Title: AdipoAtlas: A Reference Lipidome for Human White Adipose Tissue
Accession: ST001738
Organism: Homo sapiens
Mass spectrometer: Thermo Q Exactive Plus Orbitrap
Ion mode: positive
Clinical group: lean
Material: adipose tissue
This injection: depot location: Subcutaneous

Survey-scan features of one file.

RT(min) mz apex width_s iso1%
1.94 514.860 1.1e6 12 -
1.94 623.398 3.6e5 31 -
1.94 152.082 2.7e5 15 -
1.95 310.310 4.8e5 9 -
1.95 215.139 4.4e5 6 -
1.95 212.092 2.4e5 3 -
1.96 328.321 2.7e6 10 21
1.96 839.082 7.4e5 13 -
1.96 411.233 7.0e5 11 -
1.96 548.408 6.8e5 7 -
1.96 207.109 3.8e5 11 -
1.96 852.595 3.5e5 19 -
1.96 1135.791 2.8e5 18 84
1.96 403.284 2.6e5 4 -
1.97 514.359 2.1e6 12 -
1.97 392.300 9.8e5 6 25
1.97 825.568 4.8e5 30 -
1.97 1024.678 4.7e5 20 54
1.97 525.364 4.5e5 8 -
1.97 303.298 3.2e5 12 -
1.97 478.850 2.6e5 11 -
1.97 571.894 2.5e5 10 -
1.97 535.400 1.0e6 12 74
1.97 397.256 2.7e5 5 -
1.98 300.279 2.1e6 8 -
1.98 175.098 3.7e5 3 -
1.99 300.277 1.1e6 7 -
1.99 296.295 5.4e5 10 -
1.99 161.082 3.9e5 7 -
1.99 179.093 3.3e5 11 -
1.99 188.093 3.2e5 5 -
1.99 164.093 3.0e5 10 -
1.99 166.109 2.6e5 6 -
1.99 323.723 2.5e5 4 -
2.00 151.098 2.5e6 3 -
2.00 165.114 2.0e6 3 -
2.00 322.272 1.6e6 11 21
2.00 163.098 1.4e6 7 -
2.00 192.124 1.3e6 3 -
2.00 178.109 1.3e6 3 -
2.00 167.129 1.2e6 3 -
2.00 190.109 9.0e5 3 -
2.00 177.114 7.8e5 3 -
2.00 180.124 7.0e5 4 -
2.00 176.093 6.5e5 3 -
2.00 204.124 6.3e5 3 -
2.00 179.129 5.9e5 4 -
2.00 206.140 5.5e5 5 -
2.00 152.118 5.5e5 3 -
2.00 214.161 4.8e5 7 -
2.00 167.093 4.2e5 4 -
2.00 181.145 3.9e5 7 -
2.00 220.155 3.6e5 6 -
2.00 217.120 3.5e5 6 -
2.00 221.151 3.3e5 3 -
2.00 218.140 3.1e5 5 -
2.00 193.144 3.1e5 3 -
2.00 191.129 2.8e5 11 -
2.00 229.120 2.5e5 11 -
2.00 542.354 2.5e5 16 -
2.00 172.133 2.4e5 9 -
2.01 524.361 2.6e6 10 42
2.01 326.305 1.2e6 9 -
2.01 302.305 5.9e5 10 -
2.01 265.253 5.7e5 10 -
2.01 550.418 5.2e5 10 -
2.01 211.206 4.6e5 4 -
2.01 535.866 4.1e5 20 -
2.01 571.392 3.7e5 3 -
2.01 280.197 3.3e5 11 -
2.01 470.296 3.2e5 6 -
2.01 247.242 3.1e5 7 -
2.01 313.672 2.9e5 8 -
2.01 206.104 2.6e5 3 -
2.01 587.388 2.5e5 4 -
2.01 336.902 2.4e5 12 -
2.01 185.059 2.4e5 60 -
2.02 289.293 1.4e6 50 -
2.02 543.863 1.2e6 38 -
2.02 252.268 1.1e6 6 -
2.02 507.369 9.5e5 6 -
2.02 416.230 9.1e5 9 39
2.02 610.313 8.6e5 16 29
2.02 825.067 8.0e5 33 -
2.02 293.191 5.2e5 3 -
2.02 462.291 5.2e5 7 -
2.02 400.357 4.2e5 24 -
2.02 506.391 4.2e5 7 -
2.02 886.609 2.9e5 9 -
2.02 639.542 2.4e5 9 -
2.03 171.102 1.0e6 6 -
2.03 838.580 7.1e5 17 57
2.03 548.910 4.3e5 10 -
2.03 514.377 4.1e5 11 59
2.03 398.258 3.8e5 8 -
2.03 201.002 2.4e5 50 -
2.04 288.281 1.1e6 8 -
2.04 286.264 3.7e5 5 -
2.04 536.403 3.7e5 8 -
2.04 280.264 3.6e5 8 -
